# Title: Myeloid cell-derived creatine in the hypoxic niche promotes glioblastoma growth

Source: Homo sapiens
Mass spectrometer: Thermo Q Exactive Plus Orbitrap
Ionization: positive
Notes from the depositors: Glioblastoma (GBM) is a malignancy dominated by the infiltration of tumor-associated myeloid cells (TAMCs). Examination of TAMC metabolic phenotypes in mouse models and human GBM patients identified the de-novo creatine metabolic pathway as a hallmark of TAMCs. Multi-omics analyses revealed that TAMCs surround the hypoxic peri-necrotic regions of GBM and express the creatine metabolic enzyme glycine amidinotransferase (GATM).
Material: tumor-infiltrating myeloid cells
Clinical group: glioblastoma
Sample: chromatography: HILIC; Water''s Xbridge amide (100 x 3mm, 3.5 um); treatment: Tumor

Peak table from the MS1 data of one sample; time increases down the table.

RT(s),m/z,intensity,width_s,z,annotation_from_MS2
749,114.0662,1.5e6,38,-,C4H8N3O+
753,90.0550,1.8e6,48,-,
753,95.0603,5.9e5,10,-,C5H7N2+
753,157.1699,4.0e5,12,1,
755,123.0553,7.6e5,12,-,C6H6N2O [M+H]+
757,105.0423,1.3e6,30,-,
759,81.0447,2.3e6,16,-,
759,79.9897,1.5e6,18,-,
759,136.0618,7.2e5,136,-,C5H6N5+
759,157.1699,5.0e5,22,1,
763,83.0603,7.0e6,20,-,
763,129.1022,6.7e5,20,1,C6H13N2O+
765,74.0601,3.8e5,18,-,
767,123.0553,7.8e5,44,-,C6H6N2O [M+H]+
769,83.0604,6.6e6,14,-,
773,105.0423,1.2e6,28,-,
783,83.0603,6.7e6,12,-,
783,79.9897,1.5e6,28,-,
783,95.0603,5.6e5,36,-,C5H7N2+
783,74.0600,3.6e5,18,-,
789,114.0662,1.3e6,12,-,
791,83.0603,6.8e6,26,-,C4H7N2+
791,74.0600,3.4e5,6,-,
795,64.0160,1.1e6,12,-,
805,95.0603,5.4e5,12,-,C5H7N2+
805,74.0600,3.5e5,18,-,
807,105.0423,1.0e6,42,-,
809,118.0862,8.7e5,120,-,C5H12NO2+
814,81.0447,2.3e6,12,-,
816,158.9220,4.3e5,205,-,
816,174.8959,3.5e5,251,-,
818,74.0600,3.7e5,12,-,
819,79.9897,1.6e6,46,-,
819,74.0964,2.6e5,138,1,
823,83.0604,6.3e6,10,-,
823,74.0600,3.9e5,58,-,
826,123.0552,7.6e5,28,-,
830,90.0550,1.7e6,84,-,
830,60.0446,4.1e5,116,-,
838,81.0447,2.1e6,18,-,
838,146.1651,8.8e5,26,-,spermidine; C7H19N3 [M+H]+
838,142.0264,2.7e5,28,-,
840,105.0423,9.4e5,8,-,
844,83.0603,6.6e6,14,-,
844,81.0448,2.0e6,16,-,
844,79.9897,1.6e6,74,-,
846,60.0447,4.2e5,22,-,
850,83.0603,6.5e6,44,-,
850,116.0706,1.7e6,18,-,C5H10NO2+
850,114.0662,1.4e6,14,-,
850,146.1652,1.1e6,12,-,spermidine; C7H19N3 [M+H]+
854,105.0423,9.3e5,26,-,
858,116.0706,1.6e6,8,-,C5H10NO2+
860,114.0662,1.4e6,14,-,
864,146.1651,1.3e6,14,-,spermidine; C7H19N3 [M+H]+
868,123.0553,7.9e5,38,-,
870,81.0447,2.1e6,30,-,
870,116.0706,1.6e6,14,-,C5H10NO2+
870,118.0862,8.8e5,36,-,
870,95.0603,5.1e5,48,-,C5H7N2+
878,114.0662,1.3e6,22,-,
886,146.1651,1.6e6,22,-,spermidine; C7H19N3 [M+H]+
890,81.0447,2.1e6,18,-,
892,123.0553,8.3e5,42,-,C6H6N2O [M+H]+
892,74.0964,2.6e5,18,-,
894,146.1652,2.0e6,8,-,spermidine; C7H19N3 [M+H]+
894,117.1134,2.6e5,227,-,
900,83.0604,6.1e6,14,-,
900,81.0447,2.0e6,6,-,
900,90.0549,1.8e6,56,-,
900,114.0662,1.4e6,28,-,
900,74.0600,3.5e5,16,-,
908,146.1651,2.2e6,24,-,spermidine; C7H19N3 [M+H]+
910,83.0603,6.2e6,14,-,
910,79.9897,1.5e6,24,-,
910,74.0600,4.0e5,16,-,
918,95.0603,4.5e5,28,-,C5H7N2+
920,83.0603,6.4e6,16,-,
920,81.0447,2.1e6,28,-,
920,90.0549,1.8e6,28,-,
920,105.0423,8.0e5,18,-,
920,60.0446,4.6e5,145,-,
926,116.0706,1.5e6,8,-,
930,83.0603,6.0e6,22,-,
930,81.0447,1.9e6,6,-,
930,79.9897,1.5e6,10,-,
930,95.0603,4.7e5,6,-,
936,81.0447,1.9e6,10,-,
938,95.0603,4.3e5,20,-,
938,74.0600,3.8e5,32,-,
940,79.9897,1.4e6,28,-,
940,105.0423,7.8e5,16,-,
944,81.0447,1.9e6,22,-,
948,123.0552,8.6e5,38,-,C6H6N2O [M+H]+
954,105.0423,7.6e5,8,-,
956,116.0706,1.5e6,12,-,C5H10NO2+
960,83.0603,5.8e6,16,-,
970,81.0447,1.8e6,20,-,
970,90.0549,1.7e6,28,-,
970,123.0552,8.6e5,26,-,C6H7N2O+
970,122.0811,4.4e5,177,-,
970,95.0603,4.1e5,30,-,
972,83.0603,5.4e6,12,-,
972,74.0600,3.7e5,36,-,
972,74.0964,2.8e5,76,-,
984,81.0447,1.7e6,12,-,
988,136.0618,6.9e5,163,-,C5H6N5+
988,129.1386,2.7e5,44,-,
990,123.0552,8.5e5,22,-,
990,105.0423,6.8e5,18,-,
990,95.0603,4.1e5,32,-,
990,74.0600,3.6e5,16,-,
992,116.0706,1.5e6,14,-,
1002,83.0604,4.9e6,16,-,
1004,79.9897,1.6e6,36,-,
1004,105.0423,7.4e5,14,-,
1004,60.0446,5.3e5,18,-,
1006,90.0550,1.8e6,42,-,
1006,114.0662,1.3e6,113,-,
1006,95.0605,3.3e5,10,-,
1011,83.0603,6.3e6,22,-,
1011,81.0447,1.7e6,12,-,
1012,116.0706,1.6e6,16,-,C5H10NO2+
1016,74.0601,3.6e5,22,-,
1018,83.0604,5.2e6,14,-,
1018,105.0423,6.4e5,28,-,
1020,116.0706,1.5e6,12,-,
1025,74.0601,3.5e5,12,-,
1031,123.0553,8.3e5,20,-,C6H6N2O [M+H]+
1033,81.0448,1.6e6,12,-,
1039,90.0549,1.5e6,26,-,
1051,105.0423,6.5e5,22,-,
1055,116.0706,1.5e6,36,-,C5H10NO2+
1057,95.0603,3.7e5,24,-,
1063,60.0446,4.6e5,62,-,
1065,90.0549,1.5e6,14,-,
1065,74.0600,3.7e5,18,-,
1067,83.0603,5.1e6,14,-,
1067,81.0447,1.6e6,18,-,
1067,116.0706,1.4e6,14,-,
1069,74.0964,2.9e5,107,-,
1075,90.0550,1.4e6,32,-,
1077,123.0553,8.0e5,38,-,C6H6N2O [M+H]+
1083,83.0604,6.1e6,30,-,
1085,105.0423,6.7e5,8,-,
1085,136.0619,5.1e5,14,-,
1085,122.0812,3.7e5,20,-,
1089,95.0605,3.7e5,16,-,
1097,81.0447,1.7e6,24,-,
1099,79.9897,1.4e6,88,-,
1105,105.0423,7.5e5,22,-,
1105,122.0812,3.7e5,20,-,
1107,81.0447,1.6e6,8,-,
1111,90.0550,1.3e6,14,-,
1115,116.0706,1.4e6,32,-,C5H10NO2+
1121,83.0603,7.8e6,42,-,
1121,95.0603,4.5e5,12,-,
1127,90.0913,4.4e5,479,-,
1129,81.0447,1.9e6,28,-,
1129,95.0603,5.1e5,20,-,
